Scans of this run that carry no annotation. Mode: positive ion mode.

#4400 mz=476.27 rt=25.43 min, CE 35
220.24; 100
458.14; 68
219.22; 66
221.26; 60
440.14; 26
457.44; 18
202.21; 15
201.14; 12
203.28; 10
218.13; 9
174.25; 9
222.28; 8
175.22; 8
422.12; 6
158.24; 5
160.20; 4
438.98; 4
173.20; 4

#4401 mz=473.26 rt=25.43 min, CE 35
219.22; 100
456.05; 98
218.28; 81
220.24; 46
217.10; 24
438.33; 22
201.19; 18
221.29; 17
202.26; 13
200.17; 10
173.34; 10
174.26; 7
199.18; 7
429.23; 7
172.37; 6
159.11; 6
437.69; 5
156.30; 5

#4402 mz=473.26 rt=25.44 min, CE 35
455.05; 100
218.23; 72
219.20; 41
217.24; 40
220.19; 21
437.07; 19
427.48; 12
199.41; 11
216.26; 10
409.28; 10
173.28; 10
441.18; 10
201.15; 10
200.23; 9
393.47; 8
172.42; 6
445.99; 6
171.47; 5

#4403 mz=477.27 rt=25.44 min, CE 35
459.14; 100
221.26; 73
220.25; 60
441.27; 24
203.17; 21
222.36; 19
202.15; 17
458.51; 16
204.28; 7
175.31; 7
301.29; 6
440.60; 6
174.21; 5
159.16; 4
142.27; 4
219.12; 3
423.01; 3
158.14; 3

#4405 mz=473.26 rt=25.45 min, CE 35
457.11; 100
456.14; 89
438.13; 26
439.13; 25
219.22; 25
201.17; 24
455.46; 21
220.14; 21
202.25; 21
218.19; 17
200.19; 12
221.27; 8
217.28; 7
203.24; 6
141.20; 5
199.21; 4
421.00; 3
437.46; 3

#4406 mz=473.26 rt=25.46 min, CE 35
456.28; 100
219.25; 37
218.23; 34
438.07; 32
455.59; 17
201.18; 12
217.21; 12
220.32; 10
420.29; 10
429.31; 9
200.19; 7
442.24; 7
221.23; 6
202.23; 5
203.18; 3
280.18; 3
204.37; 3
333.26; 3

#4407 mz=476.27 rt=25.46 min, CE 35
458.16; 100
220.23; 54
457.48; 51
219.26; 37
221.23; 30
440.24; 24
202.20; 16
201.22; 15
203.29; 13
439.31; 7
222.20; 6
174.15; 6
218.41; 6
142.21; 5
175.26; 5
422.35; 4
160.22; 3
141.09; 3

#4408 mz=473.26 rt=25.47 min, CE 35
455.34; 100
218.17; 72
217.21; 44
219.24; 39
454.70; 38
437.13; 34
428.26; 23
220.36; 14
429.17; 13
201.21; 13
203.10; 11
199.24; 10
279.22; 9
427.54; 9
200.17; 8
172.31; 7
411.39; 7
140.18; 7

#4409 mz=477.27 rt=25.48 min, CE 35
459.18; 100
441.11; 26
221.15; 24
220.14; 19
203.18; 19
202.23; 17
458.52; 13
222.15; 6
204.31; 5
301.12; 5
423.14; 5
142.15; 4
432.29; 2
143.14; 2
141.10; 2
175.32; 2
396.27; 2
440.01; 1

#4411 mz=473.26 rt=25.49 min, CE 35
456.15; 100
457.12; 85
455.36; 25
438.16; 24
201.22; 22
439.21; 21
202.22; 19
219.27; 19
200.17; 17
218.26; 15
220.19; 14
203.34; 7
437.40; 7
141.10; 5
221.23; 5
199.24; 4
420.22; 4
217.23; 4

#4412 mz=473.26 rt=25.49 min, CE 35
456.14; 100
219.30; 30
438.19; 21
220.25; 16
218.21; 16
200.21; 14
201.31; 14
217.18; 10
427.09; 7
306.28; 7
203.31; 6
455.49; 6
202.21; 6
420.08; 6
221.28; 5
428.52; 5
173.27; 5
307.39; 5

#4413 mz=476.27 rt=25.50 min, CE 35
458.20; 100
457.31; 70
220.22; 39
219.25; 34
440.09; 25
202.20; 23
221.20; 22
201.25; 15
439.08; 13
203.24; 11
456.46; 9
421.35; 6
218.19; 5
466.66; 4
159.21; 4
142.17; 4
459.35; 3
222.24; 3

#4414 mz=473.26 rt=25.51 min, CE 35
455.07; 100
217.26; 26
218.33; 21
437.21; 15
306.34; 11
219.22; 11
201.28; 11
216.38; 10
427.44; 9
200.13; 8
428.29; 8
456.07; 8
199.27; 6
426.49; 6
429.41; 6
305.34; 6
202.28; 5
220.32; 4

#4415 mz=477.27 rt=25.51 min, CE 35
459.28; 100
441.04; 30
220.11; 20
458.65; 19
221.20; 18
203.24; 17
202.15; 17
222.27; 6
423.00; 5
301.15; 5
204.27; 5
142.11; 3
143.13; 3
175.28; 2
414.00; 2
396.37; 2
141.14; 2
432.32; 2

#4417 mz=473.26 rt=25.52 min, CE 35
456.17; 100
457.14; 88
438.25; 28
219.18; 25
201.18; 24
202.22; 22
439.19; 20
455.42; 20
220.17; 19
200.19; 17
218.15; 14
203.22; 9
221.16; 7
217.26; 6
141.18; 4
140.17; 4
199.18; 4
437.43; 3

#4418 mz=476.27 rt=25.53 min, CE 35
458.08; 100
220.25; 23
440.23; 20
219.24; 17
221.25; 16
202.25; 14
203.26; 12
201.14; 10
307.25; 6
439.59; 5
422.23; 5
308.35; 4
222.33; 4
141.22; 3
142.22; 3
429.35; 3
204.30; 3
413.33; 3

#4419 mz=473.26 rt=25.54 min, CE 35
456.17; 100
218.12; 34
219.22; 34
306.36; 30
438.05; 28
455.43; 28
307.35; 22
220.30; 20
201.20; 19
200.19; 17
217.16; 13
202.21; 11
305.25; 7
199.18; 7
420.06; 6
140.22; 6
221.36; 5
203.25; 5

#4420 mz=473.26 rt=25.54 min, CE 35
455.02; 100
437.20; 23
218.23; 22
219.22; 22
306.30; 16
201.19; 15
305.29; 15
217.18; 15
200.15; 14
220.22; 8
307.29; 7
199.18; 7
436.52; 6
202.28; 5
198.21; 5
216.10; 5
427.36; 4
140.13; 4

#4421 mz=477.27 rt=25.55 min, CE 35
459.19; 100
220.25; 52
221.24; 49
441.04; 30
458.52; 28
203.31; 25
222.16; 25
202.25; 24
204.29; 10
142.30; 7
412.40; 7
430.51; 6
423.20; 6
143.15; 5
467.88; 5
414.27; 5
308.32; 5
433.34; 5

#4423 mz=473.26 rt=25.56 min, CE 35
456.17; 100
457.15; 85
219.17; 65
220.21; 52
218.20; 42
201.20; 35
202.18; 33
438.20; 23
200.31; 21
439.22; 19
455.33; 19
221.29; 17
306.29; 15
307.23; 15
217.33; 13
141.13; 12
199.39; 11
203.32; 10

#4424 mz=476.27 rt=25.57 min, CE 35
458.10; 100
220.20; 77
219.21; 53
221.23; 45
202.20; 29
307.39; 29
308.44; 26
440.22; 24
203.28; 17
201.22; 16
222.31; 11
142.17; 10
431.31; 8
140.42; 6
141.20; 6
204.32; 6
175.30; 5
173.34; 5

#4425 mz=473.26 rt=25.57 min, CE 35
306.31; 100
219.25; 67
456.11; 67
307.32; 65
218.24; 47
220.27; 30
305.23; 26
438.15; 22
455.50; 20
217.23; 19
200.24; 18
202.25; 16
201.26; 14
308.21; 10
141.13; 8
199.09; 8
428.55; 7
203.19; 6

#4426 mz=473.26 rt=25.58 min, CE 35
305.36; 100
306.36; 87
455.14; 81
218.19; 52
219.19; 42
217.17; 29
307.33; 28
200.23; 19
437.01; 17
216.19; 17
220.18; 16
201.19; 16
140.25; 9
199.22; 9
304.37; 8
202.17; 7
427.34; 6
141.18; 5

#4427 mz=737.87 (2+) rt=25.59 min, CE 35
467.53; 100
466.67; 60
468.50; 39
476.10; 30
476.99; 29
572.04; 21
716.09; 21
721.26; 20
917.59; 18
918.56; 18
715.39; 17
399.08; 17
399.95; 16
475.35; 15
707.48; 14
916.63; 13
322.01; 12
915.71; 12

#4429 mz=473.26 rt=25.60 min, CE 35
219.26; 100
220.24; 67
218.24; 62
456.18; 56
457.11; 49
306.29; 44
307.35; 42
201.21; 35
202.20; 29
221.17; 25
200.17; 22
455.36; 21
217.35; 19
308.35; 18
305.39; 17
438.26; 14
141.09; 14
140.13; 13

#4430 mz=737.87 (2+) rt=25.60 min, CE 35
467.14; 100
468.02; 67
476.55; 37
466.09; 32
475.66; 30
571.99; 24
917.48; 21
916.48; 20
321.97; 17
715.83; 16
477.48; 16
918.56; 15
721.10; 15
399.56; 15
398.61; 14
707.40; 12
469.03; 12
541.08; 11

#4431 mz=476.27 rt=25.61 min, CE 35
220.22; 100
221.25; 76
308.38; 62
219.14; 61
458.28; 52
457.65; 39
202.23; 28
307.37; 25
203.22; 24
201.11; 19
440.25; 17
142.14; 15
141.15; 13
222.38; 11
413.34; 9
159.15; 9
174.27; 8
175.20; 6

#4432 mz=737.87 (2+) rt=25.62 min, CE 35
466.63; 100
467.54; 81
476.04; 51
465.59; 41
474.98; 29
714.64; 24
468.49; 22
571.98; 21
915.59; 19
720.52; 18
916.57; 17
398.97; 17
320.96; 15
398.11; 15
571.03; 14
476.80; 13
917.49; 13
706.40; 13

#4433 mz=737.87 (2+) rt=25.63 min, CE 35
466.11; 100
467.49; 67
466.80; 66
475.99; 47
475.11; 36
714.40; 28
465.08; 26
916.51; 24
398.57; 23
570.94; 21
719.46; 18
321.52; 17
915.51; 17
914.53; 16
322.37; 16
570.15; 15
399.49; 14
539.30; 14

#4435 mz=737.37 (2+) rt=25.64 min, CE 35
467.11; 100
466.27; 65
468.02; 63
476.01; 39
476.96; 28
572.10; 21
916.54; 20
475.10; 19
468.96; 19
399.45; 18
917.54; 17
321.93; 17
918.56; 14
915.52; 13
914.55; 12
570.71; 12
539.47; 12
575.39; 12

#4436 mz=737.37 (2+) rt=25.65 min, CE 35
466.53; 100
467.50; 86
465.58; 41
475.51; 39
476.48; 31
571.13; 25
715.20; 23
915.59; 21
572.07; 17
916.57; 17
720.03; 16
914.57; 16
398.62; 15
468.40; 15
706.66; 14
720.81; 13
322.04; 13
474.64; 13

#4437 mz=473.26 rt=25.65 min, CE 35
307.29; 100
219.24; 63
306.25; 59
220.23; 59
457.28; 52
218.37; 29
308.38; 24
201.24; 20
202.25; 20
221.28; 17
439.20; 15
200.17; 14
456.28; 12
158.21; 6
203.24; 6
429.43; 6
141.20; 6
217.58; 6

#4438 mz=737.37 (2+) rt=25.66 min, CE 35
467.54; 100
466.57; 62
476.50; 43
468.50; 32
572.06; 25
917.56; 23
715.56; 20
475.56; 19
721.58; 18
322.44; 16
477.51; 14
399.39; 14
916.60; 13
398.49; 13
572.91; 13
707.36; 12
918.54; 11
321.43; 11

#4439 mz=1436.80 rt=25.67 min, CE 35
1099.67; 100
1100.56; 86
1079.43; 39
1300.66; 30
1302.95; 28
441.42; 26
830.20; 24
1269.25; 20
1393.98; 20
1306.41; 13
885.42; 13
1113.09; 7

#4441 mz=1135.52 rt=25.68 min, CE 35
473.15; 100
665.06; 94
988.89; 84
518.99; 78
501.24; 61
455.14; 47
633.28; 42
618.77; 34
841.08; 33
676.84; 31
1002.69; 27
694.88; 24
647.39; 23
823.08; 21
856.45; 17
796.80; 17
955.12; 16
437.13; 16

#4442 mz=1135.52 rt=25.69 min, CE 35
1119.18; 100
1103.68; 92
1117.70; 81
788.81; 60
849.43; 60
505.28; 55
915.92; 47
1019.69; 46
854.60; 42
980.16; 39
1040.41; 38
1038.86; 36
874.27; 34
468.61; 33
852.68; 32
380.22; 30
1012.32; 28
490.29; 27

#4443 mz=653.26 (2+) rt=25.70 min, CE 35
895.32; 100
1027.47; 29
587.23; 12
394.15; 10
635.30; 9
1173.09; 7
514.37; 7
448.33; 6
787.19; 6
608.52; 6
634.48; 5
1026.86; 5
484.26; 5
607.50; 5
572.10; 5
849.48; 4
279.10; 3
805.24; 3

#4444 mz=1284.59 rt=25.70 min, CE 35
1266.53; 100
867.31; 92
871.70; 85
885.67; 79
869.32; 63
1237.81; 61
444.11; 60
1240.09; 58
1206.70; 56
710.45; 55
958.12; 50
1149.57; 50
1104.72; 47
1171.00; 46
1216.35; 42
474.57; 41
1221.44; 39
801.51; 36

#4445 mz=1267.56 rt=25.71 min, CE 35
800.19; 100
1218.42; 48
1250.63; 44
1222.42; 41
783.43; 39
1204.51; 38
931.17; 37
694.62; 37
1249.65; 21
650.37; 21
517.38; 14
979.71; 10
992.76; 9

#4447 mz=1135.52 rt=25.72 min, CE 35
473.21; 100
519.03; 71
665.05; 63
501.42; 44
694.77; 43
840.79; 41
988.66; 35
647.24; 32
989.28; 29
455.32; 28
618.60; 21
649.00; 21
437.23; 21
970.91; 19
1115.33; 19
954.83; 17
500.69; 16
630.64; 16

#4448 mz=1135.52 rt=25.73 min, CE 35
1096.80; 100
1120.60; 88
1103.39; 88
986.43; 74
1118.66; 71
1015.97; 68
865.60; 67
630.14; 65
477.76; 61
982.49; 59
895.19; 56
923.51; 51
763.66; 46
1099.46; 45
1036.80; 45
968.93; 44
813.25; 43
591.47; 37

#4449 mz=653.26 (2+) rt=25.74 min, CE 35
895.31; 100
1027.30; 31
394.15; 11
635.46; 10
587.29; 10
787.20; 10
634.47; 6
608.43; 5
514.41; 5
448.34; 5
484.35; 5
1173.02; 4
991.29; 4
849.44; 4
572.38; 4
607.30; 3
453.29; 3
877.35; 3

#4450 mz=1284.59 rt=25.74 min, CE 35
872.69; 100
601.41; 52
1238.58; 52
602.17; 45
1266.26; 39
1001.23; 35
517.69; 30
1121.89; 30
866.09; 29
870.77; 28
1105.66; 27
1239.48; 27
1121.21; 26
1108.73; 26
871.49; 26
856.49; 23
1086.79; 22
469.36; 22

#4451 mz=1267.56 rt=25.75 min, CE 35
1018.92; 100
941.86; 61
1227.17; 58
1098.73; 55
720.38; 54
1234.90; 44
1222.32; 31
846.97; 30
690.77; 25
716.39; 23
1129.27; 21
1040.33; 20
1089.64; 19
572.43; 17
1026.37; 16
1218.26; 16
1054.52; 15
1091.14; 14

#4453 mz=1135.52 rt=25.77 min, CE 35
473.14; 100
665.21; 62
519.20; 56
988.78; 52
501.08; 40
455.16; 36
694.67; 32
437.20; 28
895.41; 27
841.10; 26
664.59; 23
619.01; 22
647.49; 20
633.35; 19
1116.50; 18
797.32; 16
1117.53; 15
630.53; 15

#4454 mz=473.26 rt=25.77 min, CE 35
457.17; 100
219.18; 54
220.17; 48
439.29; 31
201.18; 30
202.34; 29
221.22; 27
456.46; 25
218.24; 21
430.42; 20
307.38; 16
200.18; 15
421.42; 9
306.36; 8
203.31; 8
429.37; 7
428.25; 7
412.46; 7

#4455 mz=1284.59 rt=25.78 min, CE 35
872.45; 100
602.56; 84
1239.45; 68
873.55; 65
603.49; 62
1036.31; 37
1047.87; 36
419.52; 35
1266.26; 34
1141.38; 27
533.40; 25
868.47; 25
971.43; 23
874.88; 22
552.49; 21
1221.38; 21
810.46; 19
1105.93; 19

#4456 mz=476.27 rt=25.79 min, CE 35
458.19; 100
220.21; 38
457.41; 28
440.23; 26
202.22; 25
219.16; 19
221.24; 15
203.20; 15
201.12; 14
431.39; 10
439.54; 5
308.31; 5
459.40; 5
218.51; 4
444.33; 4
413.00; 4
395.39; 4
429.47; 4

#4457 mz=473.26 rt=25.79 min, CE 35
456.13; 100
438.13; 26
218.22; 19
219.27; 18
201.16; 15
220.17; 14
200.22; 13
429.44; 12
307.14; 11
202.30; 10
428.46; 10
306.04; 9
217.18; 7
427.31; 6
442.26; 6
394.55; 5
420.19; 5
410.43; 4

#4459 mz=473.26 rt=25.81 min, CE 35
456.34; 100
457.22; 50
455.62; 33
438.16; 23
201.22; 19
439.22; 19
202.21; 16
200.26; 14
219.16; 13
220.17; 11
218.18; 10
203.21; 5
221.16; 4
199.25; 4
217.34; 4
420.13; 3
437.44; 3
141.16; 3

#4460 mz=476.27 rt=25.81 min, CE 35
458.05; 100
440.13; 24
202.19; 15
220.22; 13
203.22; 9
219.12; 8
201.08; 7
221.26; 5
422.19; 3
222.24; 3
204.28; 2
412.93; 2
430.95; 2
141.20; 2
142.22; 2
395.29; 2
429.61; 2
459.29; 1

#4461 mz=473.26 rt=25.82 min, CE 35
456.14; 100
438.10; 23
219.34; 13
429.43; 13
306.33; 12
202.34; 11
200.23; 10
218.38; 9
220.26; 7
428.41; 6
427.46; 6
201.40; 6
217.52; 6
412.39; 5
457.10; 5
410.49; 4
199.16; 4
464.66; 4

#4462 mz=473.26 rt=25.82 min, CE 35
455.19; 100
393.41; 24
427.37; 23
409.44; 15
437.05; 14
428.50; 13
437.70; 9
200.21; 8
305.34; 7
307.36; 7
429.40; 6
199.22; 6
391.24; 6
411.51; 6
202.37; 6
217.59; 5
419.22; 5
201.20; 5

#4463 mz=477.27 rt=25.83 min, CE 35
459.20; 100
441.21; 29
458.59; 27
202.25; 22
203.23; 21
221.14; 19
220.17; 14
222.18; 12
204.29; 8
440.45; 6
223.23; 5
143.22; 5
445.41; 4
423.36; 4
336.28; 4
185.32; 4
457.65; 4
460.18; 3

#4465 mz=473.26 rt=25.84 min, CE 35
456.20; 100
457.14; 78
438.10; 30
455.54; 28
201.17; 23
439.14; 20
200.24; 17
202.20; 16
219.15; 14
218.20; 13
220.17; 13
203.20; 7
221.19; 6
199.15; 4
421.21; 4
217.16; 4
419.84; 3
142.27; 3

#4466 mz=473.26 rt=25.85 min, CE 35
456.23; 100
438.13; 45
455.56; 16
218.34; 15
219.24; 14
220.29; 13
201.31; 11
200.07; 10
429.33; 9
394.41; 9
202.24; 7
141.24; 7
430.23; 6
410.56; 6
428.37; 6
427.71; 5
393.27; 5
306.60; 4

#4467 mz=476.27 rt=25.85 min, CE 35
458.12; 100
440.31; 33
220.18; 33
221.18; 28
457.33; 28
222.21; 20
202.14; 20
203.18; 19
201.05; 13
219.14; 12
439.55; 12
185.38; 8
204.16; 8
459.23; 7
429.55; 7
184.37; 7
412.59; 7
431.34; 7

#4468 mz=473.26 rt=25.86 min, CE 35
455.30; 100
437.28; 45
427.39; 33
393.38; 26
409.35; 25
454.52; 18
411.47; 15
200.22; 13
219.10; 11
201.35; 11
217.25; 10
218.16; 10
202.21; 7
220.21; 7
428.29; 6
199.18; 6
426.68; 6
419.16; 5

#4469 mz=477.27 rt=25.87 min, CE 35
459.22; 100
221.22; 76
222.19; 58
441.16; 57
458.57; 41
203.15; 32
220.11; 30
204.25; 25
223.20; 21
202.15; 19
185.28; 15
143.15; 12
186.27; 12
144.24; 8
142.28; 8
205.21; 8
414.45; 8
141.19; 7

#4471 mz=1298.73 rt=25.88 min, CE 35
883.60; 100
884.63; 97
692.22; 95
874.04; 86
882.54; 86
1119.63; 79
881.52; 79
873.12; 75
1121.70; 71
694.28; 69
693.43; 65
1120.62; 60
542.31; 54
1118.67; 50
496.31; 48
885.65; 48
495.30; 47
497.27; 44

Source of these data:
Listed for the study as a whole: Medicago truncatula, blank sample
Mass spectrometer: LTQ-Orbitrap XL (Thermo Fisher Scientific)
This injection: tissue: shoot; treatment: 13C-labeled; organism: Medicago truncatula; cultivar: Jemalong A17
Title: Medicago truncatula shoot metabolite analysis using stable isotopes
